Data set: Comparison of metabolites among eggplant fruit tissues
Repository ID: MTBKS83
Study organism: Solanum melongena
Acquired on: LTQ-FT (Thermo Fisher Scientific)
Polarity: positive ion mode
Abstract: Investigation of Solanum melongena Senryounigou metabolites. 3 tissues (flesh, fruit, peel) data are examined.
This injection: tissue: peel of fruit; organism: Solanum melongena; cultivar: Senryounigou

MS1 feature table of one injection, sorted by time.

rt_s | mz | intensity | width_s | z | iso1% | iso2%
3238 | 680.480 | 1.2e3 | 31 | - | - | -
3238 | 862.328 | 9.4e2 | 20 | - | - | -
3238 | 1123.435 | 6.8e2 | 151 | - | - | -
3238 | 570.325 | 6.8e2 | 25 | - | - | -
3240 | 236.185 | 1.8e3 | 22 | - | - | -
3240 | 561.841 | 6.6e2 | 22 | - | - | -
3240 | 1141.578 | 6.2e2 | 31 | - | - | -
3240 | 188.018 | 5.3e2 | 22 | - | - | -
3240 | 810.459 | 5.2e2 | 120 | - | - | -
3240 | 377.027 | 4.8e2 | 28 | - | - | -
3243 | 282.282 | 2.6e3 | 19 | - | - | -
3243 | 1123.510 | 2.5e3 | 224 | - | - | -
3243 | 561.820 | 1.4e3 | 154 | - | - | -
3243 | 1040.481 | 1.4e3 | 57 | - | - | -
3243 | 1125.743 | 1.1e3 | 88 | - | - | -
3243 | 1126.713 | 8.9e2 | 16 | - | - | -
3243 | 559.354 | 5.6e2 | 19 | - | - | -
3246 | 282.285 | 1.7e3 | 19 | - | - | -
3246 | 282.275 | 1.4e3 | 16 | - | - | -
3246 | 944.727 | 9.9e2 | 13 | - | - | -
3246 | 1124.823 | 9.0e2 | 54 | - | - | -
3246 | 609.229 | 7.2e2 | 22 | - | - | -
3246 | 1125.785 | 6.7e2 | 40 | - | - | -
3246 | 379.031 | 6.5e2 | 42 | - | - | -
3246 | 725.495 | 6.5e2 | 37 | - | - | -
3246 | 304.640 | 6.3e2 | 97 | - | - | -
3248 | 1039.488 | 1.1e3 | 48 | - | - | -
3248 | 765.542 | 9.9e2 | 39 | - | - | -
3248 | 810.870 | 5.0e2 | 39 | - | - | -
3248 | 117.589 | 3.8e2 | 19 | - | - | -
3251 | 694.496 | 2.0e3 | 70 | - | - | -
3251 | 1494.482 | 9.1e2 | 33 | - | - | -
3251 | 1139.525 | 6.7e2 | 25 | - | - | -
3251 | 309.998 | 6.6e2 | 48 | - | - | -
3254 | 1041.484 | 8.2e2 | 65 | - | - | -
3254 | 710.483 | 5.2e2 | 17 | - | - | -
3257 | 591.260 | 1.7e3 | 17 | - | - | -
3257 | 738.508 | 6.3e2 | 28 | - | - | -
3257 | 1123.894 | 4.7e2 | 26 | - | - | -
3260 | 764.539 | 2.0e3 | 65 | - | - | -
3260 | 806.543 | 1.3e3 | 20 | - | - | -
3260 | 540.947 | 1.3e3 | 65 | - | - | -
3260 | 820.558 | 1.2e3 | 17 | - | - | -
3260 | 899.635 | 1.0e3 | 47 | - | - | -
3260 | 1124.441 | 5.7e2 | 56 | - | - | -
3260 | 569.818 | 4.9e2 | 33 | - | - | -
3260 | 561.779 | 4.8e2 | 20 | - | - | -
3262 | 562.322 | 8.1e2 | 135 | - | - | -
3262 | 1125.773 | 6.8e2 | 23 | - | - | -
3262 | 1104.706 | 6.3e2 | 51 | - | - | -
3262 | 1118.868 | 5.5e2 | 25 | - | - | -
3268 | 1123.623 | 2.2e3 | 28 | - | - | -
3271 | 593.276 | 1.6e3 | 20 | - | - | -
3271 | 1123.825 | 1.3e3 | 97 | - | - | -
3271 | 715.590 | 8.2e2 | 34 | - | - | -
3271 | 897.659 | 7.6e2 | 65 | - | - | -
3271 | 1125.597 | 6.9e2 | 65 | - | - | -
3271 | 117.589 | 5.7e2 | 26 | - | - | -
3271 | 1140.785 | 4.9e2 | 56 | - | - | -
3274 | 1124.478 | 5.1e2 | 28 | - | - | -
3277 | 714.571 | 1.7e3 | 37 | - | - | -
3277 | 1429.101 | 1.3e3 | 20 | - | - | -
3277 | 376.019 | 1.0e3 | 57 | - | - | -
3277 | 715.542 | 8.7e2 | 49 | - | - | -
3277 | 357.268 | 6.8e2 | 40 | - | - | -
3277 | 378.049 | 5.9e2 | 66 | - | - | -
3277 | 1123.398 | 4.3e2 | 17 | - | - | -
3280 | 1119.694 | 2.7e3 | 37 | - | - | -
3280 | 235.178 | 1.6e3 | 59 | - | - | -
3280 | 378.016 | 1.2e3 | 51 | - | - | -
3280 | 1132.879 | 1.2e3 | 72 | - | - | -
3280 | 1101.605 | 1.1e3 | 40 | - | - | -
3280 | 609.230 | 7.4e2 | 31 | - | - | -
3280 | 1118.552 | 5.5e2 | 31 | - | - | -
3282 | 1132.790 | 3.1e3 | 54 | 1 | 84 | -
3282 | 714.519 | 2.5e3 | 40 | 1 | 47 | -
3282 | 1132.658 | 2.5e3 | 46 | 1 | 55 | 26
3282 | 1118.775 | 2.1e3 | 43 | - | - | -
3282 | 378.039 | 1.7e3 | 22 | - | - | -
3282 | 1119.815 | 1.1e3 | 28 | - | - | -
3282 | 1101.828 | 8.9e2 | 20 | - | - | -
3282 | 376.047 | 8.2e2 | 26 | - | - | -
3282 | 714.605 | 7.3e2 | 22 | - | - | -
3282 | 236.179 | 6.4e2 | 108 | - | - | -
3282 | 304.640 | 5.9e2 | 46 | - | - | -
3282 | 566.350 | 5.8e2 | 63 | - | - | -
3282 | 376.011 | 5.5e2 | 17 | - | - | -
3282 | 1118.578 | 5.2e2 | 26 | - | - | -
3282 | 607.265 | 4.7e2 | 54 | - | - | -
3285 | 715.574 | 1.4e3 | 31 | - | - | -
3285 | 1132.570 | 1.3e3 | 43 | 1 | 70 | -
3285 | 754.539 | 1.1e3 | 25 | - | - | -
3285 | 792.480 | 8.7e2 | 37 | - | - | -
3285 | 792.589 | 8.6e2 | 55 | - | - | -
3285 | 792.606 | 6.0e2 | 46 | - | - | -
3285 | 117.589 | 4.8e2 | 26 | - | - | -
3288 | 696.541 | 1.0e3 | 31 | - | - | -
3288 | 1121.732 | 9.9e2 | 65 | - | - | -
3291 | 1489.082 | 1.8e3 | 34 | - | - | -
3291 | 792.521 | 1.3e3 | 34 | 1 | 58 | -
